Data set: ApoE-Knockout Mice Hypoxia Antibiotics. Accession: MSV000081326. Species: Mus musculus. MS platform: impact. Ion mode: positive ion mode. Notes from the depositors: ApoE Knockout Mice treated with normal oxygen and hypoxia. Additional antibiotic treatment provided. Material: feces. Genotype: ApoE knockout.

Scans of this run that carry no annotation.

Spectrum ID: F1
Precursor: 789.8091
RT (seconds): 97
121.0252:12,138.0544:33,
167.0332:27,168.0640:13,
184.0616:11,186.0784:21,
196.0623:16,197.0453:19,
204.0866:37,214.0734:12,
215.0536:23,227.1040:23,
232.0809:12,274.0916:87,
275.0944:24,292.1039:33,
344.1805:100,345.1873:16,
431.2105:18,613.2831:14,
631.2922:44,632.2967:21

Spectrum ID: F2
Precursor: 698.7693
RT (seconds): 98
121.0287:18,126.0551:18,
167.0345:23,179.0339:13,
186.0769:24,196.0621:11,
197.0446:37,203.1014:15,
204.0862:33,214.0721:21,
228.1371:16,232.0804:12,
238.0696:12,247.1119:13,
256.0808:14,274.0918:100,
275.0934:18,292.1042:26,
316.1326:15,329.1821:16,
446.2638:15,449.2073:18

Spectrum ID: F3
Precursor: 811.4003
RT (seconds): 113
121.0279:12,126.0550:21,
138.0555:15,144.0669:15,
167.0341:24,168.0643:13,
186.0770:38,196.0611:8,
197.0450:25,204.0876:52,
211.1449:14,214.0718:11,
215.0571:8,215.1393:25,
232.0833:9,256.0806:12,
274.0925:100,275.0960:13,
292.1031:27,308.1966:9,
366.1393:9,751.4350:32

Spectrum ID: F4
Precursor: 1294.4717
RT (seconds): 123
160.0428:78,161.0454:4,
162.0360:6,191.0831:10,
337.2531:7,350.1171:100,
351.1197:22,352.1176:6,
462.2661:38,463.2686:11,
480.2770:22,481.2783:8,
498.2885:21,499.2918:7,
500.2872:6,516.3000:6,
847.3927:7,865.4044:11,
866.4087:6,945.3635:6

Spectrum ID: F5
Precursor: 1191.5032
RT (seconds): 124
337.2522:12,462.2672:100,
463.2693:30,464.2663:9,
480.2773:60,481.2795:19,
482.2772:6,498.2876:61,
499.2903:20,500.2902:5,
516.2972:15,517.2991:5,
1013.5771:11,1014.5803:7,
1031.5876:11,1032.5933:6,
1111.5433:7,1112.5464:5

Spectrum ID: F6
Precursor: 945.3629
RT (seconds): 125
126.0204:5,160.0434:100,
161.0447:7,162.0405:9,
191.0811:17,227.1437:8,
337.2523:21,338.2581:7,
350.1155:31,426.2486:4,
462.2660:62,463.2709:14,
464.2689:8,480.2766:23,
481.2741:7,498.2840:13

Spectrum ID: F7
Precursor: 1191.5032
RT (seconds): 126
337.2534:13,338.2568:6,
462.2662:100,463.2701:34,
464.2696:7,480.2770:85,
481.2788:26,482.2810:8,
498.2870:63,499.2906:18,
500.2885:6,516.2972:11,
1013.5748:14,1014.5811:10,
1031.5865:13,1032.5913:9,
1111.5448:7,1112.5428:6

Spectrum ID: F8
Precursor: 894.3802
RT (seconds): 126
208.0659:7,227.1422:7,
301.1202:6,319.2421:6,
337.2523:22,338.2587:12,
462.2663:100,463.2693:36,
464.2668:8,465.2719:5,
480.2763:53,481.2808:18,
482.2806:11,498.2867:26,
499.2909:9

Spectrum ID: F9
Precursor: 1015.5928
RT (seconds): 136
337.2527:27,338.2532:10,
462.2661:100,463.2699:41,
464.2715:15,478.2638:4,
480.2768:40,481.2809:16,
482.2779:9,498.2870:26,
499.2914:11,516.2965:10,
517.3021:7

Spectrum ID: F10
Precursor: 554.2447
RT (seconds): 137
85.0293:6,105.0701:10,
114.0338:10,126.0231:11,
145.0991:7,160.0439:12,
169.0977:6,173.1342:10,
184.0755:17,193.1177:8,
199.1447:6,209.1354:6,
213.1265:8,251.1772:9,
267.2136:7,432.2762:14,
502.2973:10,518.2238:6,
536.2360:16,537.2369:6,
552.3180:7,554.2445:100

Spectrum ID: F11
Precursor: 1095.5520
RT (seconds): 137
230.0756:5,289.1356:8,
311.1285:6,317.1552:5,
319.2028:5,337.2552:16,
338.2534:6,462.1797:6,
462.2673:100,463.2715:25,
464.2811:14,465.2827:6,
480.2769:36,481.2751:11,
496.2698:5,498.2853:21,
499.2932:12,500.2849:7,
504.3315:8,516.2961:14,
517.3015:8,538.2872:7

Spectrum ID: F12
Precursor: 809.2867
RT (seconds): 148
205.0997:9,241.1326:6,
255.1126:9,285.1236:9,
299.1398:100,300.1425:23,
301.1179:11,302.1199:6,
315.1404:7,317.1144:12,
327.1136:6,327.1331:7,
359.2604:6,409.1339:10,
411.1523:6,429.1656:8,
475.1703:11,585.1685:6,
633.2573:8,791.2830:12,
792.2679:7,809.2871:68

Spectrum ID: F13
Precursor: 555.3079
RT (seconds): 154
85.0269:21,105.0695:22,
107.0847:26,119.0856:29,
122.0258:31,126.0245:20,
130.0485:38,131.0822:19,
133.1026:26,145.1014:22,
163.1508:21,164.0381:22,
183.0632:23,189.1650:40,
199.1484:21,203.1772:26,
333.2098:27,393.2800:27,
394.2831:22,518.2978:21,
540.2747:35,555.3052:100

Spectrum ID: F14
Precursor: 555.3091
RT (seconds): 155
85.0292:24,105.0679:16,
118.0311:16,119.0872:17,
121.1037:22,134.1073:16,
135.1170:22,144.1007:39,
157.0556:17,160.0422:17,
187.1487:25,189.1629:29,
203.1767:19,215.1758:19,
253.1860:22,333.2065:16,
455.3135:34,456.3290:18,
502.2967:20,518.3239:18,
520.3068:24,555.3071:100

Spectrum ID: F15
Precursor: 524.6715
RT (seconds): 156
106.0643:32,114.0367:32,
146.0607:10,160.0429:100,
161.0447:8,163.0884:10,
165.0912:7,173.0711:13,
191.0822:10,201.0656:20,
208.1067:6,213.0658:14,
217.0641:8,248.1041:6,
259.0728:24,260.0752:6,
287.0844:6,333.0896:37,
334.0920:8,336.1357:6,
411.2904:10,413.3043:6

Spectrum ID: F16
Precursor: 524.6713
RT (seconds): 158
106.0642:35,107.0672:6,
114.0365:38,160.0429:100,
161.0448:10,162.0408:8,
163.0847:8,173.0719:13,
185.0740:6,191.0823:15,
200.0445:6,201.0666:26,
208.1084:6,213.0656:12,
217.0632:10,241.0601:9,
259.0738:17,333.0916:29,
334.0950:9,350.1167:6,
411.2863:10,413.3060:8

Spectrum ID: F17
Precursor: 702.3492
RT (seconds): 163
113.0958:5,123.1138:4,
126.0199:10,149.1353:4,
160.0402:5,165.0913:100,
166.0942:15,199.0221:5,
249.2227:4,334.0913:5,
374.2371:28,375.2411:9,
425.3385:7,426.3390:6,
601.3702:15,602.3684:6

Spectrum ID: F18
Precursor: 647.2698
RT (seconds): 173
115.0389:4,190.0868:10,
205.0978:8,255.1115:8,
271.1447:4,283.1112:4,
285.1226:5,286.1312:7,
299.1394:100,300.1424:22,
301.1179:10,327.1325:8,
329.1493:7,331.1288:4,
413.1701:6,441.1645:13,
442.1706:5,443.1811:13,
444.1825:5,647.2689:28

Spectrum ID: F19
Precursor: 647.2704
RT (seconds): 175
115.0389:6,148.0763:4,
190.0869:12,205.0986:9,
255.1139:13,271.1104:5,
283.1098:5,285.1236:5,
286.1291:8,299.1394:100,
300.1418:20,301.1188:9,
327.1333:13,329.1495:6,
413.1667:5,441.1638:12,
443.1814:13,647.2699:24

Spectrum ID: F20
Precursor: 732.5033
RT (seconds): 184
184.0746:17,282.2794:18,
283.2841:5,300.2900:29,
318.3005:100,319.3053:20

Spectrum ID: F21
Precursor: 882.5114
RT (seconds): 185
104.1069:45,105.1086:6,
119.0875:4,184.0733:77,
285.2397:5,318.2950:7,
437.1951:6,450.2993:8,
468.3082:100,469.3120:22,
470.3127:5

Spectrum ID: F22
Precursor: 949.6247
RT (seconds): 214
104.1062:25,184.0737:53,
478.3258:9,496.3384:100,
497.3410:35,498.3428:7

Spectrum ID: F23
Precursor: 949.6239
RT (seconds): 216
104.1063:24,159.0930:4,
184.0744:25,185.0789:8,
349.2036:4,459.2056:7,
459.2500:10,460.2565:5,
478.3188:7,496.2671:4,
496.3382:100,497.3416:25,
498.3486:6,518.3192:15,
519.2659:5,519.3190:5,
520.3184:6

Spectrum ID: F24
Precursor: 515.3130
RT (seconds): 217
104.1066:34,146.9821:22,
313.2738:26,459.2477:100,
460.2518:9,478.3277:7

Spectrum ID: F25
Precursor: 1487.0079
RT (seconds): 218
104.1066:10,184.0744:12,
496.3404:100,497.3431:23,
498.3462:4,991.6716:48,
992.6749:23,993.6805:7

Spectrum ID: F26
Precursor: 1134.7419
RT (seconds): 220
104.1066:12,184.0746:26,
478.3283:5,496.3390:100,
497.3417:26,498.3460:4

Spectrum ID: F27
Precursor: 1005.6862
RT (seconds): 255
104.1068:7,184.0737:100,
185.0757:7,341.3047:9,
482.3253:5,504.3008:4,
506.3622:5,524.3705:74,
525.3727:30,526.2855:12,
526.3735:5,546.3524:7

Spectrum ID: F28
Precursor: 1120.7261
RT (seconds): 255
155.0086:9,165.0940:6,
184.0709:9,198.0564:8,
312.3155:7,341.3040:81,
342.3116:20,343.3102:7,
421.2710:17,464.3119:34,
465.3122:9,482.2369:7,
482.3234:100,483.3276:16,
484.3321:11,485.3647:7,
504.3109:6,505.2914:6,
527.2925:10,546.3531:8,
733.5477:7,799.2462:7

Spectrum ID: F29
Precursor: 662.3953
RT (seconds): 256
98.9847:10,104.1090:26,
146.9837:13,167.9851:16,
175.1526:10,184.0730:9,
189.1061:9,219.2027:10,
264.2695:16,291.2458:10,
372.2686:9,465.2339:19,
467.3477:9,485.3012:15,
485.3590:100,486.3605:35,
487.2809:18,487.3534:14,
488.3701:9,526.2839:15,
546.3492:14,662.3945:15

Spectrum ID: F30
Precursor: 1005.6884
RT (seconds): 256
86.0978:4,104.1060:28,
155.0896:5,184.0742:84,
185.0743:7,461.2741:6,
487.2852:5,506.3617:6,
507.3694:5,522.3435:7,
524.2674:4,524.3703:100,
525.3707:38,526.2844:7,
526.3786:8,527.2950:9,
527.3671:4,546.3587:7,
921.8740:4

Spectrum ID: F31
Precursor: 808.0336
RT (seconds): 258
104.1063:51,105.1111:7,
146.9823:15,164.9977:4,
184.0734:35,185.0779:4,
341.3069:12,487.2807:93,
488.2798:36,489.2835:5,
506.3690:5,543.3582:4,
543.8409:5,546.3515:100,
547.3547:21,548.3647:6

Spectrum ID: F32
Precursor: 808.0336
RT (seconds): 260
104.1063:61,105.1088:5,
146.9812:14,164.9917:4,
184.0751:25,240.0996:4,
341.3072:6,487.2784:100,
488.2829:20,489.2803:6,
506.3555:6,513.8109:4,
543.3467:8,543.8489:4,
546.3529:79,547.3561:31,
548.3600:10,805.5323:6,
806.0304:5

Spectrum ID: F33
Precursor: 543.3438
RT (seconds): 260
104.1065:36,146.9814:25,
341.3045:26,342.3080:4,
487.2782:100,488.2827:14,
506.3572:5

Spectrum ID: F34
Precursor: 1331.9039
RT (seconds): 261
104.1061:32,487.2794:23,
488.2834:7,524.3683:6,
538.3847:7,546.3523:100,
547.3555:34,548.3576:6,
1066.7069:5,1067.2112:4,
1069.7180:29,1070.7166:20,
1071.7247:7

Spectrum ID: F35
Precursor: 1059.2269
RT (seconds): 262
104.1061:36,146.9836:6,
184.0742:43,185.0794:5,
487.2794:25,488.2875:9,
506.3561:10,507.3663:5,
524.3685:100,525.3750:32,
526.3738:11,538.3923:6,
539.3876:6,546.3531:92,
547.3548:34,548.3563:6,
1047.7308:16,1048.7352:13,
1049.7385:5,1059.2189:5

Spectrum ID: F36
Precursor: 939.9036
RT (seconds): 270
100.0738:7,100.1132:7,
118.0870:5,126.0911:5,
144.1032:26,145.1040:5,
165.0918:100,205.1206:5,
337.2813:5,572.3683:6

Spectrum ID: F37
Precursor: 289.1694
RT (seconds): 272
93.0599:10,106.0632:5,
107.0718:6,130.0679:4,
147.0234:6,153.9782:5,
157.0914:5,168.0874:5,
180.0820:14,181.0832:6,
182.0955:10,183.1029:9,
197.1095:31,198.1158:100,
199.1185:13,289.1667:13

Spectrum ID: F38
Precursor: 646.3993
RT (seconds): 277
199.0211:14,469.3642:100,
470.3669:39,471.3714:6,
646.3975:7

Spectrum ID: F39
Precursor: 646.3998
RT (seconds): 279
199.0219:12,469.3641:100,
470.3658:33,471.3684:4,
646.3980:7

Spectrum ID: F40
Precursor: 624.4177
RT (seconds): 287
165.0916:62,166.0948:10,
393.9716:5,413.9759:5,
475.9952:5,477.9884:8,
540.0054:17,558.0165:6,
622.0281:100

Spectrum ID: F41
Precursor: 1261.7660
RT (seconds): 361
126.0552:5,138.0563:8,
144.0648:8,168.0665:5,
186.0774:45,187.0805:5,
204.0873:78,205.0903:9,
366.1392:100,367.1419:15,
572.5217:8,573.5247:4

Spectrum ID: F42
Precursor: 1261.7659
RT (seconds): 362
126.0542:4,138.0555:9,
144.0667:8,168.0668:5,
186.0764:34,204.0876:68,
205.0910:8,366.1400:100,
367.1421:13,572.5238:7

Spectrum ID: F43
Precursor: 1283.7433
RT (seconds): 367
138.0491:5,144.0627:4,
145.0477:5,184.0771:5,
186.0772:20,189.1116:5,
204.0867:28,305.9799:4,
365.7343:5,366.1345:27,
367.1449:10,368.1162:4,
388.1259:3,526.5294:5,
645.4933:7,666.4940:5,
782.4907:8,784.5755:5,
808.5645:5,837.5551:5,
918.6238:4,1283.7480:100

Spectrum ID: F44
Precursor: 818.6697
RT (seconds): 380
86.0981:9,146.9807:15,
184.0742:100,185.0780:14,
186.0777:21,264.2692:19,
265.2618:10,282.2778:31,
283.2823:7,300.2908:37,
301.2949:11,356.3534:8,
620.6033:8,621.5909:9,
638.6060:42,639.6078:18,
655.6295:7,656.6188:10,
657.6237:16,757.4575:8,
758.5881:9,816.5309:8

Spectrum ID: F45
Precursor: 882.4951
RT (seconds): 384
104.1103:9,151.1423:9,
158.9651:9,184.0694:10,
191.1409:7,204.0853:9,
272.2593:7,275.1123:8,
283.9980:8,303.9863:7,
305.9161:12,305.9823:100,
306.9847:37,307.9789:14,
322.0309:7,424.3111:8,
540.4967:11,558.5589:8,
597.4872:7,768.5582:7,
880.4857:19,882.4878:23

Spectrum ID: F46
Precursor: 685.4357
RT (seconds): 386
99.0811:10,117.0952:8,
121.1004:8,184.0751:12,
264.2693:19,282.2792:11,
283.2909:13,300.2865:13,
311.3078:6,328.3187:5,
378.3681:9,406.3780:8,
424.3685:8,552.3334:13,
608.3754:6,609.3735:8,
649.6456:5,664.6159:5,
665.4592:6,666.6373:7,
683.4065:7,685.4327:100

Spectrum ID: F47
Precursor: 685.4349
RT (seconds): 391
95.0890:4,131.0760:3,
152.0838:3,175.1342:3,
184.0730:3,252.1803:3,
254.2553:4,264.2686:6,
265.2496:6,269.1304:3,
282.2818:7,283.1769:3,
300.2939:10,438.7768:4,
495.2664:7,496.2351:3,
497.2807:3,498.2733:5,
608.3884:4,609.4028:4,
664.6699:4,685.4354:100

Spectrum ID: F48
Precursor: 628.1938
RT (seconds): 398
167.0536:20,223.0646:75,
224.0663:12,225.0433:42,
267.0011:14,268.9829:11,
281.0514:17,285.0100:46,
297.0833:11,299.0627:74,
300.0619:23,301.0616:19,
303.0216:20,304.0214:12,
355.0705:100,356.0706:52,
357.0677:27,359.0292:35,
360.0266:13,371.1005:17,
373.0815:24,429.0855:10

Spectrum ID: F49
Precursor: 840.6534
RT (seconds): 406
99.0799:11,121.1003:16,
125.0036:8,175.1368:9,
184.0768:36,203.0547:10,
264.2680:11,282.2767:12,
299.7349:8,305.9832:10,
441.2787:9,482.5391:8,
505.2182:9,585.4659:9,
660.5199:8,664.5858:15,
664.6306:23,682.6102:10,
780.5452:11,833.1346:9,
838.6770:9,840.6484:100

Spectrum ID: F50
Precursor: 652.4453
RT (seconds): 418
188.1084:6,190.1223:7,
218.0288:4,218.1539:100,
219.1589:14,220.1560:5,
258.1849:5,264.2232:4,
264.2684:9,266.2884:5,
269.2937:4,396.4199:4,
434.9791:5,435.3001:81,
436.3035:19,437.3042:6

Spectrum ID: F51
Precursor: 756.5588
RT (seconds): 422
184.0743:100,185.0775:4,
756.5581:32

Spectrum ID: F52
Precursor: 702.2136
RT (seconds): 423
167.0570:21,184.0733:12,
223.0648:59,224.0652:12,
225.0442:47,281.0515:19,
285.0108:35,286.0117:14,
297.0834:12,299.0617:80,
300.0637:16,301.0601:16,
303.0190:18,341.0192:16,
355.0702:100,356.0701:32,
357.0680:25,359.0291:66,
360.0291:17,371.0994:26,
373.0795:16,429.0861:20

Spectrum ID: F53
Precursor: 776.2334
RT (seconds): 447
167.0543:16,223.0643:40,
225.0431:18,266.9997:9,
281.0540:11,285.0100:29,
297.0814:14,299.0622:73,
300.0633:18,301.0628:11,
303.0233:11,341.0185:10,
355.0703:100,356.0719:41,
357.0688:13,359.0292:63,
360.0293:14,361.0243:12,
371.0995:29,373.0818:17,
374.0822:11,429.0876:17

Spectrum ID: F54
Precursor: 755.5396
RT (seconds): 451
86.0979:6,115.0742:7,
146.9850:9,176.1267:6,
184.0389:7,184.0746:100,
191.1245:6,233.1705:6,
234.1862:7,291.2089:7,
313.2015:7,539.8185:7,
550.8583:6,552.5093:6,
571.4804:9,583.3205:7,
589.5406:6,623.8873:7,
683.9451:6,695.4547:8,
696.4959:6,715.6932:7

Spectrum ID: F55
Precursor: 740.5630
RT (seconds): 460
86.0997:7,89.0629:7,
132.0308:7,226.8763:7,
287.2526:7,313.1992:7,
342.2174:7,389.2486:12,
439.2122:7,526.3469:9,
616.5551:5,619.4084:6,
635.3995:10,641.9116:7,
658.3932:6,679.4940:8,
726.9724:7,737.4796:5,
738.5071:18,740.5658:100
